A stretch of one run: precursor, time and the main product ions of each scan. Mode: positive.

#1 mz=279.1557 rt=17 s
149.006 28
163.181 5
167.026 13
181.233 4
205.027 100
208.221 3
219.166 6
233.083 4
235.084 5
237.946 8
238.888 4
243.290 4
261.133 23
261.909 4

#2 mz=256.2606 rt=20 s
96.880 13
110.075 10
136.120 10
158.153 8
172.184 16
196.943 8
198.072 10
211.173 15
212.038 7
214.936 11
215.924 38
220.256 11
238.263 100
239.198 62

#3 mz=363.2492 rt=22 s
99.077 34
148.966 15
181.112 2
205.252 2
246.240 7
247.050 100
265.089 22
303.087 2
321.811 8
322.839 2
345.138 17
346.076 6

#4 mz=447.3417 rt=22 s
106.043 6
138.991 7
148.118 5
149.022 22
179.033 23
290.197 5
309.272 5
316.858 7
316.993 5
318.853 24
356.895 23
358.894 63
407.783 100
417.776 25

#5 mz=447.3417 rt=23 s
85.073 7
141.107 72
149.057 8
207.232 6
289.030 91
307.149 39
384.870 11
405.012 7
405.780 9
406.802 7
411.964 9
426.899 8
429.506 30
431.021 100

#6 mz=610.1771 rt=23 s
149.043 47
167.053 6
221.081 57
229.921 7
239.092 20
266.996 20
281.047 33
285.006 100
299.058 35
344.972 12
355.065 82
400.979 25
415.033 6
418.991 16

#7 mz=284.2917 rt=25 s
170.102 10
178.125 8
208.141 16
223.030 21
224.237 23
229.212 17
239.199 47
240.204 14
242.735 70
248.213 28
248.941 9
251.997 7
266.123 95
267.217 100

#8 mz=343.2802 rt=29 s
227.923 4
229.920 7
231.919 4
240.227 3
243.096 4
280.811 3
302.839 6
316.854 15
318.853 7
319.854 12
320.850 100
326.849 4
329.846 3
330.846 29

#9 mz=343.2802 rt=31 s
101.002 9
119.011 38
181.135 14
231.151 100
240.254 25
243.137 43
255.242 10
259.003 9
269.192 13
301.919 27
302.843 12
320.902 9
325.164 42
326.076 40

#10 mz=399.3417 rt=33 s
101.059 24
101.095 9
111.043 64
124.998 5
129.053 53
143.008 12
174.895 4
199.070 100
255.192 13
299.158 31
367.741 22
376.744 6
377.734 9
381.311 4

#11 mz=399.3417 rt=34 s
129.017 15
199.042 15
255.128 100
273.248 21
299.118 98
339.177 3
343.160 5
356.873 6
357.900 11
358.700 4
371.762 3
372.925 3
380.936 13
381.913 9

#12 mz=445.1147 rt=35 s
138.991 8
149.043 12
179.032 21
179.165 7
229.228 6
251.235 6
316.852 21
326.853 7
341.013 27
356.895 64
359.023 35
387.773 12
405.786 100
415.779 20

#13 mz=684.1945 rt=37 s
149.043 37
167.054 7
221.081 52
225.039 38
239.092 20
281.048 17
285.006 24
299.059 17
341.013 84
355.065 72
359.023 100
400.980 15
429.082 31
562.682 5

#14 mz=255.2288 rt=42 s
121.062 3
123.120 5
127.067 6
141.116 4
149.078 4
157.095 4
163.170 4
195.100 10
208.805 8
213.923 6
219.146 28
220.168 3
237.129 100
238.045 9

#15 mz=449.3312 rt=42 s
109.074 13
179.033 8
180.165 5
181.031 11
208.768 5
318.853 14
320.849 7
355.295 5
358.894 40
359.898 7
360.892 39
408.787 9
409.781 100
419.775 29

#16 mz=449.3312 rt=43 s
109.092 13
290.220 12
312.284 12
337.140 14
385.937 16
386.909 21
388.931 11
389.966 11
403.312 16
405.464 10
407.891 15
431.291 100
432.034 38
433.133 34

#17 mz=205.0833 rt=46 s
132.891 6
133.871 7
142.987 3
145.136 31
148.955 46
161.053 12
162.177 6
163.004 16
163.896 100
187.033 93

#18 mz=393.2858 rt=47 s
114.102 31
149.014 62
150.006 81
151.025 25
263.253 17
279.092 26
280.135 92
281.111 84
332.673 20
334.905 21
351.752 31
352.850 23
375.192 100
376.007 24

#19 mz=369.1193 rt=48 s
146.984 15
206.926 2
281.018 100
296.941 2
306.843 3
310.142 2
311.103 2
313.138 4
327.019 27
327.940 3
328.894 4
333.093 2
351.007 11
352.091 5

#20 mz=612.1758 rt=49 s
149.043 22
221.081 37
222.083 10
223.078 13
229.920 16
239.090 11
281.047 15
285.006 26
287.001 16
299.058 15
355.065 64
356.066 34
357.063 100
402.972 10

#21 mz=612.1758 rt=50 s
221.022 4
268.026 3
283.089 4
355.014 52
356.067 33
357.133 100
373.143 4
505.277 4
549.912 5
567.623 4
575.848 3
579.143 21
594.226 11
595.252 14

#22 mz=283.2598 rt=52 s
133.123 8
135.150 3
137.082 4
177.132 11
183.134 7
195.155 5
222.942 7
227.279 4
237.202 4
241.125 4
241.983 12
247.251 25
265.149 100
266.273 14

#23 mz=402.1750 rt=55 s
275.300 5
295.193 4
321.175 5
339.777 6
341.879 6
342.859 5
357.303 13
360.854 9
361.728 9
367.188 5
369.229 4
374.802 6
383.467 12
385.082 100

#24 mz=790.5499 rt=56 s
493.223 11
605.600 100
607.727 8
710.870 3
763.683 7
768.411 19
772.789 11

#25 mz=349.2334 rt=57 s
134.015 13
148.964 39
233.064 80
247.048 100
251.018 13
265.009 20
287.171 13
305.069 11
307.230 20
307.896 17
308.843 12
321.795 15
331.110 85
332.073 36

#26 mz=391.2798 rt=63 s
113.038 28
148.946 79
166.958 21
261.073 22
279.081 100
373.088 3

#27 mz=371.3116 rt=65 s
101.058 34
111.043 91
129.053 100
147.063 26
149.043 18
151.040 8
195.034 10
266.995 15
283.046 6
285.006 48
301.056 8
348.898 18
355.065 62
361.960 5

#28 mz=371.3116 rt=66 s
111.015 3
128.980 27
146.974 24
241.091 34
259.119 100
281.081 3
282.104 2
283.004 5
329.229 3
353.173 5
354.132 4
355.041 94

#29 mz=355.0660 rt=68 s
169.130 28
175.068 31
255.312 20
266.983 38
292.042 25
295.227 55
297.110 17
310.274 26
312.922 19
313.849 62
319.292 14
320.367 17
336.657 100
338.416 58

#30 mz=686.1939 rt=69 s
341.096 15
342.997 17
355.184 25
357.102 21
429.146 56
430.114 34
431.146 100
579.354 14
622.843 11
625.631 15
642.061 9
668.219 27
668.949 7
669.692 10

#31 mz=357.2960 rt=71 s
115.038 23
115.963 2
227.922 13
237.918 5
267.964 33
287.003 10
298.843 4
316.854 100
317.857 5
326.849 27
327.850 2

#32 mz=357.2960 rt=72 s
113.122 12
115.043 39
132.985 27
227.089 20
245.135 100
269.046 2
296.942 4
315.861 10
316.761 4
338.953 10
340.144 11

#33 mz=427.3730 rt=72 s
94.072 2
101.058 46
111.043 100
129.053 62
136.060 9
147.063 7
269.207 6
270.962 2
313.858 2

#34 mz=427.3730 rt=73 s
111.011 3
128.986 14
141.080 2
269.128 100
287.196 24
409.010 4
410.168 4

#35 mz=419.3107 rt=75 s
127.095 37
149.017 21
275.088 100
293.182 45
356.912 3
358.910 6
359.923 3
361.303 3
376.690 4
377.807 3
378.886 7
391.696 7
401.059 16
401.886 5

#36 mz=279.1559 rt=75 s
109.100 19
112.068 12
112.842 11
149.021 100
179.032 18
191.953 14
195.163 11
229.923 15
243.209 20
255.910 18
261.217 31
268.717 10
279.157 32

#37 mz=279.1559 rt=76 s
144.963 3
149.065 18
166.887 19
201.173 2
204.998 100
218.951 5
234.925 7
237.831 10
243.143 3
251.247 2
251.923 2
261.170 32

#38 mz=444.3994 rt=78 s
222.097 30
341.113 16
347.735 19
356.319 19
371.185 31
380.930 26
382.008 22
402.979 26
404.052 18
406.763 17
425.906 40
426.959 100
429.084 36
434.970 27

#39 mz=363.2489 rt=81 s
148.973 17
247.000 100
265.196 19
278.991 3
303.028 4
318.891 3
321.805 7
344.990 19
345.917 8

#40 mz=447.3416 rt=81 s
149.021 17
179.033 15
181.031 4
290.313 4
300.840 6
316.856 5
318.851 15
356.894 15
358.894 48
389.773 5
407.783 100
409.205 3
417.780 22
443.461 4

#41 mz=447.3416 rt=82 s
85.100 4
99.132 9
141.120 34
149.052 5
289.184 47
307.139 28
383.997 3
387.854 6
402.821 7
403.873 5
406.732 10
428.914 5
430.072 7
431.126 100

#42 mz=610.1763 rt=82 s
149.043 19
221.081 34
227.923 4
229.921 3
239.091 10
266.995 7
281.047 20
285.006 27
299.058 18
344.971 5
355.065 100
400.979 13
415.030 9
418.988 5

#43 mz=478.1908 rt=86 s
221.167 2
342.180 2
369.044 4
370.225 5
371.222 15
415.155 2
418.030 2
418.971 3
433.255 9
436.778 5
437.811 3
445.247 5
459.843 12
461.071 100

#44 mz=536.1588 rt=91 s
147.063 5
149.043 70
167.054 12
221.081 15
223.061 14
227.922 7
239.091 6
281.048 100
299.058 98
326.961 8
341.013 13
344.972 24
359.024 19
415.031 56

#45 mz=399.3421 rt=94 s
98.983 17
101.059 41
101.095 13
101.971 5
111.043 100
129.053 73
143.008 20
147.066 6
199.070 78
293.789 6
299.157 8
320.848 7
367.741 19
377.739 11

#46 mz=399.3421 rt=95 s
129.020 18
198.987 12
225.129 3
255.145 100
273.223 27
299.097 90
300.065 5
336.790 3
357.902 6
358.889 5
363.067 2
364.081 2
380.978 7
381.967 6

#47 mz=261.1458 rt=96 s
107.049 7
122.079 10
134.916 7
176.991 15
200.985 10
205.154 9
217.020 69
217.837 15
219.953 33
225.145 12
231.241 8
234.113 10
243.092 100
244.037 17

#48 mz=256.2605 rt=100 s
161.018 5
166.108 6
172.149 12
185.103 6
196.956 18
208.121 7
210.127 20
211.003 7
214.099 6
214.983 22
215.892 47
230.193 5
238.135 100
239.109 61

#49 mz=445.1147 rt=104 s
341.096 5
342.117 3
356.955 2
361.077 2
369.453 3
383.032 3
385.902 3
386.931 4
401.970 9
404.889 4
419.061 3
427.947 21
429.034 13
430.077 100

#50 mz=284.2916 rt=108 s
152.182 5
170.182 7
191.073 5
224.073 5
229.035 5
239.155 25
242.107 5
242.920 9
243.956 11
248.262 6
249.188 14
262.290 6
266.117 100
267.207 89

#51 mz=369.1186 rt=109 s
147.076 11
206.881 2
280.999 100
298.863 4
309.069 4
327.097 19
327.916 3
351.004 9
369.117 3

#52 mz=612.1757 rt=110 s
222.138 4
355.096 47
356.154 27
357.055 100
357.894 4
372.121 4
373.173 4
503.179 5
526.928 4
549.136 5
566.948 6
579.214 10
594.167 11
595.238 11

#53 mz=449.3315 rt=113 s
141.075 14
269.233 20
330.855 23
368.998 11
370.378 14
378.017 14
386.968 20
389.868 22
405.000 23
405.917 33
408.858 17
431.074 64
432.006 100
432.977 16

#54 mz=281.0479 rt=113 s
95.085 2
109.100 2
123.115 1
135.115 2
137.130 1
151.992 1
225.886 2
245.224 1
257.968 2
263.192 2
263.232 3
265.015 2
276.812 4
281.047 100

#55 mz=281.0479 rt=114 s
141.181 5
163.130 6
165.125 6
169.138 5
179.229 5
207.171 13
221.173 8
235.113 11
236.951 7
239.927 21
245.223 34
246.871 5
263.170 100
264.113 10

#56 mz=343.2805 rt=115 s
144.061 4
144.188 3
229.920 11
231.921 5
240.229 8
280.808 4
295.683 3
316.855 16
318.853 5
319.854 11
320.850 100
326.983 4
330.845 33
338.713 3

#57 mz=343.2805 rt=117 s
101.118 8
119.070 23
163.071 6
231.067 100
240.226 14
243.136 31
285.104 5
297.166 6
299.191 16
301.907 8
302.903 5
307.984 5
325.278 17
325.973 15

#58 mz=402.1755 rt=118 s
295.147 4
338.898 10
341.927 8
342.851 6
356.815 5
357.777 15
358.894 6
359.883 6
361.894 5
367.217 7
369.068 5
383.435 14
385.211 100
393.226 5

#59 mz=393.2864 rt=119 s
149.005 75
150.061 92
167.047 34
168.019 34
262.102 22
265.265 26
280.197 75
281.254 66
349.102 25
349.831 17
352.815 63
365.964 17
375.051 100
376.023 85

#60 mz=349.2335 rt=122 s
85.111 15
149.050 22
233.156 100
236.937 12
247.124 89
251.139 25
265.146 18
276.161 11
286.033 14
305.002 34
307.887 13
313.264 12
331.408 89
332.069 30

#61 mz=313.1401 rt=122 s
91.053 37
101.058 45
109.100 27
111.042 100
115.963 46
129.053 69
183.099 88
211.805 26
239.232 23
255.887 56
271.162 54
280.808 62
290.803 61
290.941 34

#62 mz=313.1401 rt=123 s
129.061 14
147.110 24
183.056 59
205.146 100
221.025 14
240.022 11
252.945 31
257.063 34
267.216 52
268.972 14
269.985 12
271.330 28
272.063 54
295.092 97

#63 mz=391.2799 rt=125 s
71.066 9
113.022 29
148.959 83
166.975 20
261.038 26
279.094 100
373.029 2

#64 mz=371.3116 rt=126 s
101.059 44
111.043 86
129.053 100
147.063 25
149.043 28
151.040 12
167.052 6
195.034 13
266.996 14
283.042 10
285.005 69
301.056 12
355.065 76
361.956 13

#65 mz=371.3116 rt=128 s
111.010 2
128.932 16
146.969 18
241.085 26
259.093 90
281.088 2
282.938 7
353.027 2
354.175 2
355.018 100
355.907 4
356.659 2

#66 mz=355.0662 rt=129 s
103.074 6
266.996 23
268.974 6
285.006 100
286.008 2
355.066 16

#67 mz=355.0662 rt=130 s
103.089 50
175.042 30
239.213 19
255.257 51
267.060 81
279.231 9
281.194 10
295.174 27
310.938 13
313.860 66
337.039 100
338.081 40
338.886 14
340.058 13

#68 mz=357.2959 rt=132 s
115.038 27
209.912 2
227.922 13
237.919 3
267.964 33
268.991 3
285.009 2
287.003 11
298.844 4
316.854 100
317.858 4
326.849 26

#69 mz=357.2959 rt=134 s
113.116 6
114.969 39
132.937 19
227.092 27
245.125 100
285.113 2
296.983 5
313.896 2
315.877 5
316.964 3
338.935 12
340.108 9

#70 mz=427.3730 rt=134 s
101.059 51
111.043 100
129.053 66
136.060 9
147.064 5
148.012 2
234.755 2
248.186 2
251.300 3
269.208 8
278.285 2
385.057 2

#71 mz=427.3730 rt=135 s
111.117 3
128.992 15
141.098 2
269.153 100
287.287 27
408.931 3
410.254 2

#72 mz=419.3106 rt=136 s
127.157 50
149.042 13
275.070 100
293.203 35
358.860 6
360.389 2
374.988 3
378.812 7
384.238 3
391.917 8
392.809 4
400.901 11
401.919 21
410.321 2

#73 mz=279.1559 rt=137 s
95.084 23
98.974 10
109.100 15
146.170 11
149.021 100
181.802 10
201.044 12
203.179 8
229.920 10
261.140 10
261.180 9
261.216 13

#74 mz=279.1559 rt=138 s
137.065 2
149.026 18
166.997 9
205.062 100
220.004 3
237.760 8
243.168 6
261.204 22
261.877 2

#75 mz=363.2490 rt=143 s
99.078 24
148.946 33
244.889 3
247.036 100
265.202 21
303.122 3
319.226 4
321.021 3
322.786 4
340.266 2
345.119 19
345.979 9
346.910 2

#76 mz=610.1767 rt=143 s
149.043 16
221.081 31
229.920 3
239.091 12
266.994 5
281.047 17
285.006 27
299.058 17
344.972 3
355.065 100
400.979 11
415.032 9
418.989 5

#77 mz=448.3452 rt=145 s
138.991 8
164.919 3
179.033 16
181.032 5
247.222 5
318.852 14
328.851 6
356.896 17
358.894 43
359.898 5
389.768 4
407.784 100
408.786 5
417.779 25

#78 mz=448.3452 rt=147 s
141.158 29
142.187 25
289.175 19
290.158 38
307.189 20
308.289 18
329.233 17
350.880 14
387.929 31
412.093 15
413.280 27
430.051 77
431.069 52
432.073 100

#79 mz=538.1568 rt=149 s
281.012 10
282.099 5
283.097 9
299.149 3
440.010 4
464.139 3
477.900 6
478.944 3
496.857 4
505.139 46
505.812 4
520.077 17
521.124 100
521.729 5

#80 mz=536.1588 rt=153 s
147.063 6
149.043 62
167.053 12
221.081 14
223.060 12
239.092 8
281.047 100
299.058 99
326.962 7
341.013 12
344.972 24
359.023 17
415.031 53
503.098 4

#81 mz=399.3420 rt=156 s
101.058 38
101.094 11
111.043 100
129.053 48
143.009 12
158.901 33
199.070 68
207.947 15
211.992 19
223.008 10
261.128 13
299.161 8
326.977 27
365.029 7

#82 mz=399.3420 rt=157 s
111.062 4
129.078 15
199.136 11
255.158 79
273.160 16
299.148 100
326.967 28
339.212 3
341.280 4
353.290 3
354.259 4
363.073 4
381.183 19
382.200 8

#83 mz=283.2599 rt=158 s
136.858 9
196.246 13
200.251 14
211.110 8
223.225 23
227.193 18
237.215 24
238.086 10
239.287 10
241.160 10
255.062 29
263.025 24
265.140 100
266.255 11

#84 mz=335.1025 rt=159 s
91.053 1
114.036 1
128.051 2
159.089 1
160.041 16
174.056 1
176.068 11
189.067 2
217.061 2
220.040 1
289.097 3
335.101 100

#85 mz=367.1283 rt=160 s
114.030 3
160.002 100
208.077 20
232.005 5
335.095 19

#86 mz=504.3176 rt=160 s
319.105 6
375.167 100
431.229 66
487.290 19

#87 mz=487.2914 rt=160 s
263.044 10
319.105 57
375.167 100
431.229 4

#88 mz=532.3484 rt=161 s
319.105 4
375.167 100
431.229 85
487.290 31
532.348 6

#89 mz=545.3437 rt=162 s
195.098 7
275.009 9
383.052 10
406.412 9
425.344 13
430.184 15
456.417 10
465.026 9
474.827 8
485.413 10
510.106 12
517.803 35
527.273 100
528.313 23

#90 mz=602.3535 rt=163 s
407.222 8
414.198 12
415.265 7
431.341 3
449.242 4
487.272 100
539.473 4
566.459 5
567.314 9
572.734 7
575.307 5
583.375 6
584.432 40
585.413 12

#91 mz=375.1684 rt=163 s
263.044 47
319.105 100
375.168 58

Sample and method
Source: Homo sapiens
Acquired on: LTQ Orbitrap Velos
Study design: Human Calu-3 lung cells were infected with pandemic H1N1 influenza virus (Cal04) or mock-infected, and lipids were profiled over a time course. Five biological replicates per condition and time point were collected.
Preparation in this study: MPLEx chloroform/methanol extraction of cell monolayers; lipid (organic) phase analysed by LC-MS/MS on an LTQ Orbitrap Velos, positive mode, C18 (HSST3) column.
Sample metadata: time: 0 h; method: lipidomics LC-MS/MS, positive mode, C18 column, LTQ Orbitrap Velos; extract: MPLEx chloroform/methanol, organic phase (lipids); treatment: pandemic H1N1 influenza virus (Cal04); strain: Calu-3; material: cultured lung cells, lipid extract
Project: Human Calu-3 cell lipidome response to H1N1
